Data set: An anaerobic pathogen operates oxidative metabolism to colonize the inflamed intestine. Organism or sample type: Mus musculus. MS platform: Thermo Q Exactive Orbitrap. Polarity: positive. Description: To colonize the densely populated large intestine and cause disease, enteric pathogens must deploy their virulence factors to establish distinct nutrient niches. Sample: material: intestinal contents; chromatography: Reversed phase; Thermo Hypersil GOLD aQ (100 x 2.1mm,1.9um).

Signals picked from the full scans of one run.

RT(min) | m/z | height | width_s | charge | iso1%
13.62 | 244.1908 | 6.1e6 | 1 | - | -
13.62 | 562.3044 | 1.2e6 | 2 | 1 | 30
13.64 | 226.1802 | 8.0e6 | 3 | 1 | 14
13.64 | 289.2485 | 6.4e6 | 3 | 1 | 15
13.64 | 266.1726 | 2.1e6 | 2 | 1 | 15
13.64 | 74.0964 | 1.2e6 | 2 | - | -
13.65 | 556.3302 | 1.9e6 | 2 | 1 | 31
13.65 | 573.3568 | 1.5e6 | 2 | 1 | 32
13.66 | 548.3251 | 1.4e6 | 3 | 1 | 28
13.67 | 118.0861 | 2.7e6 | 4 | - | -
13.67 | 214.1801 | 1.8e6 | 7 | - | -
13.67 | 74.0964 | 1.1e6 | 1 | - | -
13.68 | 480.2777 | 1.3e6 | 2 | 1 | 27
13.68 | 515.3150 | 3.2e6 | 3 | 1 | 29
13.69 | 118.0861 | 2.6e6 | 1 | - | -
13.69 | 857.4472 | 1.1e6 | 3 | 2 | 96
13.69 | 402.2850 | 4.0e6 | 2 | 1 | 22
13.70 | 118.0862 | 2.6e6 | 2 | - | -
13.72 | 337.1545 | 1.1e6 | 3 | 1 | 24
13.74 | 246.2427 | 1.6e6 | 3 | 1 | 14
13.74 | 689.3463 | 8.8e5 | 3 | 1 | 40
13.77 | 193.1588 | 1.2e6 | 2 | - | -
13.79 | 193.1588 | 1.5e6 | 3 | 1 | 14
13.81 | 514.2646 | 9.3e5 | 5 | 1 | 26
13.82 | 118.0861 | 2.6e6 | 1 | - | -
13.82 | 558.3093 | 1.5e6 | 3 | 1 | 30
13.83 | 575.3358 | 1.6e6 | 3 | 1 | 32
13.83 | 564.3199 | 1.4e6 | 3 | 1 | 27
13.83 | 118.0861 | 2.7e6 | 1 | - | -
13.84 | 376.3055 | 1.0e6 | 3 | 1 | 22
13.84 | 348.2742 | 2.2e6 | 3 | 1 | 19
13.85 | 84.0812 | 9.1e6 | 1 | - | -
13.86 | 118.0861 | 2.7e6 | 2 | - | -
13.87 | 550.3407 | 9.5e5 | 3 | 1 | 32
13.88 | 84.0812 | 8.8e6 | 1 | - | -
13.90 | 84.0812 | 9.1e6 | 2 | - | -
13.90 | 118.0861 | 2.6e6 | 3 | - | -
13.90 | 74.0964 | 1.4e6 | 14 | - | -
13.91 | 262.2376 | 1.6e6 | 3 | 1 | 17
13.91 | 442.2797 | 1.0e6 | 3 | 1 | 27
